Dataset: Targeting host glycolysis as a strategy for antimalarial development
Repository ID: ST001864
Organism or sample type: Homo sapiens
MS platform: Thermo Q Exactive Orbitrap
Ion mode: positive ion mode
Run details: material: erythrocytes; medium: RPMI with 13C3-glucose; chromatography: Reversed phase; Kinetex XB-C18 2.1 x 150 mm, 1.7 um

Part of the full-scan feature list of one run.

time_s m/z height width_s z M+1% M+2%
78 506.370 2.2e5 5 - - -
78 176.989 2.1e5 5 - - -
79 160.031 1.8e5 11 - - -
79 250.991 1.4e5 7 - - -
80 219.973 2.6e5 9 - - -
80 158.513 2.4e5 4 - - -
80 285.983 2.0e5 8 - - -
80 154.990 3.0e5 9 - - -
80 273.999 2.5e5 9 - - -
80 261.979 1.6e5 6 - - -
81 227.028 2.2e5 5 - - -
81 297.963 2.1e5 9 - - -
81 207.969 1.7e5 8 - - -
81 258.955 1.6e5 6 - - -
82 182.978 1.8e5 8 - - -
82 65.002 1.5e5 16 - - -
82 224.527 1.5e5 6 - - -
82 263.954 2.0e5 9 - - -
82 372.143 2.0e5 5 - - -
82 248.932 1.7e5 8 - - -
82 176.510 1.4e5 4 - - -
83 214.950 1.2e5 7 - - -
83 262.104 1.7e5 8 - - -
83 148.956 1.5e5 10 - - -
85 165.938 1.7e5 5 - - -
85 181.970 2.6e5 10 - - -
85 217.015 2.6e5 11 - - -
86 136.972 2.8e5 11 - - -
87 311.996 1.3e5 4 - - -
87 276.119 1.1e5 4 - - -
87 241.973 1.1e5 4 - - -
87 208.981 2.8e5 7 - - -
87 154.947 2.7e5 8 - - -
87 313.027 1.1e5 4 - - -
88 243.973 3.0e5 4 - - -
88 134.920 3.0e5 9 - - -
88 134.979 2.7e5 3 - - -
88 259.958 1.7e5 6 - - -
88 241.991 1.6e5 12 - - -
88 133.948 1.1e5 7 - - -
